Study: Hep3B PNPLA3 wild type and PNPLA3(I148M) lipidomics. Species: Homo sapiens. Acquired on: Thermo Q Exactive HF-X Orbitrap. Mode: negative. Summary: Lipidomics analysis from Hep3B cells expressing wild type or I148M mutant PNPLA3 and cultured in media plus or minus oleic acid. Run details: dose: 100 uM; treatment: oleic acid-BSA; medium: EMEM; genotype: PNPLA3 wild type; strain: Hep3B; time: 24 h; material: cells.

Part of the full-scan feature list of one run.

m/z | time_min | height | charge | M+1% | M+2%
1164.7621 | 14.19 | 3.5e5 | 1 | 77 | 32
794.6330 | 14.19 | 3.3e5 | - | - | -
1095.8527 | 14.19 | 2.4e5 | 1 | 63 | 20
865.5794 | 14.19 | 1.3e5 | 1 | 70 | -
1465.8384 | 14.19 | 1.2e5 | 1 | 95 | 53
811.5817 | 14.19 | 9.2e4 | 1 | 62 | -
973.5205 | 14.19 | 9.0e4 | - | - | -
666.5098 | 14.19 | 8.6e4 | - | - | -
817.6152 | 14.19 | 7.5e4 | - | - | -
925.5986 | 14.19 | 5.6e4 | - | - | -
742.6319 | 14.19 | 5.4e4 | - | - | -
727.5999 | 14.19 | 4.9e4 | - | - | -
1538.1140 | 14.19 | 4.5e4 | - | - | -
1232.7488 | 14.19 | 4.0e4 | - | - | -
218.8774 | 14.19 | 4.0e4 | - | - | -
1024.6604 | 14.21 | 2.9e5 | 1 | 61 | 23
1351.8447 | 14.21 | 1.5e5 | 1 | 117 | 43
932.6382 | 14.21 | 1.4e5 | 1 | 78 | -
778.6362 | 14.21 | 8.2e4 | - | - | -
965.6202 | 14.21 | 7.5e4 | - | - | -
702.5863 | 14.21 | 6.3e4 | - | - | -
595.3253 | 14.21 | 4.8e4 | - | - | -
699.4967 | 14.21 | 4.3e4 | - | - | -
474.2862 | 14.21 | 4.2e4 | - | - | -
840.6129 | 14.22 | 2.2e5 | 1 | 49 | 20
1556.1607 | 14.22 | 6.3e4 | 1 | 82 | -
326.1875 | 14.22 | 3.8e4 | - | - | -
897.6315 | 14.23 | 2.8e5 | 1 | 63 | 24
244.9851 | 14.23 | 1.3e5 | - | - | -
934.6539 | 14.23 | 1.2e5 | 1 | 56 | -
590.5514 | 14.23 | 5.3e4 | - | - | -
826.6392 | 14.25 | 2.0e5 | 1 | 43 | -
1196.7875 | 14.25 | 2.0e5 | 1 | 61 | 39
769.6242 | 14.25 | 1.9e5 | 1 | 52 | -
847.6054 | 14.25 | 1.7e5 | - | - | -
1030.5524 | 14.25 | 9.0e4 | - | - | -
537.5249 | 14.25 | 5.4e4 | - | - | -
959.5991 | 14.25 | 5.1e4 | - | - | -
871.6152 | 14.26 | 2.4e5 | 1 | 51 | -
1036.5688 | 14.26 | 1.4e5 | - | - | -
991.6571 | 14.26 | 9.1e4 | - | - | -
825.6483 | 14.26 | 7.3e4 | - | - | -
1104.5551 | 14.26 | 5.3e4 | - | - | -
1098.5395 | 14.26 | 5.2e4 | - | - | -
968.5822 | 14.28 | 3.3e5 | 1 | 61 | -
962.5654 | 14.28 | 2.6e5 | - | - | -
1367.8406 | 14.28 | 8.3e4 | 1 | 71 | -
881.5328 | 14.28 | 5.2e4 | - | - | -
665.6203 | 14.28 | 4.5e4 | - | - | -
939.6037 | 14.28 | 4.4e4 | - | - | -
946.5862 | 14.29 | 1.3e5 | 1 | 77 | -
906.6228 | 14.29 | 8.3e4 | - | - | -
834.5372 | 14.29 | 5.0e4 | - | - | -
1591.2341 | 14.31 | 6.8e4 | - | - | -
1037.5759 | 14.31 | 6.6e4 | - | - | -
866.6289 | 14.32 | 1.4e5 | 1 | 50 | -
889.5777 | 14.32 | 1.0e5 | - | - | -
727.6475 | 14.32 | 8.3e4 | - | - | -
970.5875 | 14.32 | 7.3e4 | - | - | -
1031.5548 | 14.32 | 5.7e4 | - | - | -
994.5985 | 14.34 | 1.8e5 | 1 | 79 | -
965.6409 | 14.34 | 1.4e5 | 1 | 57 | -
743.6040 | 14.34 | 1.4e5 | - | - | -
527.4665 | 14.34 | 8.3e4 | - | - | -
1056.5670 | 14.34 | 7.7e4 | - | - | -
936.5504 | 14.34 | 7.6e4 | - | - | -
800.6259 | 14.35 | 2.5e5 | 1 | 50 | -
786.5269 | 14.35 | 1.6e5 | 1 | 58 | -
1672.2464 | 14.35 | 1.2e5 | - | - | -
473.2823 | 14.35 | 1.2e5 | - | - | -
799.6061 | 14.37 | 2.9e5 | - | - | -
836.6183 | 14.37 | 2.7e5 | - | - | -
910.6418 | 14.37 | 1.1e5 | - | - | -
858.1632 | 14.37 | 8.9e4 | - | - | -
1620.2141 | 14.38 | 3.3e5 | 1 | 97 | -
1584.1931 | 14.38 | 3.0e5 | 1 | 84 | 48
906.5460 | 14.38 | 2.3e5 | 1 | 51 | -
988.5802 | 14.38 | 1.9e5 | 1 | 55 | -
832.5329 | 14.38 | 1.8e5 | - | - | -
1595.1999 | 14.38 | 1.7e5 | - | - | -
1643.2661 | 14.38 | 1.6e5 | - | - | -
688.5889 | 14.38 | 1.5e5 | - | - | -
942.5757 | 14.38 | 1.1e5 | - | - | -
832.1495 | 14.38 | 1.1e5 | - | - | -
839.6936 | 14.38 | 8.3e4 | - | - | -
1670.2849 | 14.38 | 7.5e4 | - | - | -
795.6372 | 14.40 | 3.6e5 | 1 | 59 | 32
1646.2311 | 14.40 | 3.0e5 | 1 | 112 | 63
832.7007 | 14.40 | 2.7e5 | 1 | 46 | -
900.5297 | 14.40 | 2.6e5 | 1 | 56 | -
963.5681 | 14.40 | 1.6e5 | - | - | -
848.5949 | 14.40 | 1.5e5 | - | - | -
1542.1435 | 14.40 | 1.5e5 | 1 | 100 | -
839.6534 | 14.40 | 1.5e5 | - | - | -
850.5999 | 14.40 | 1.3e5 | - | - | -
776.8413 | 14.40 | 1.2e5 | - | - | -
764.3767 | 14.40 | 1.2e5 | - | - | -
866.0010 | 14.40 | 1.1e5 | - | - | -
1617.2507 | 14.40 | 1.1e5 | 1 | 67 | -
851.3387 | 14.40 | 9.8e4 | - | - | -
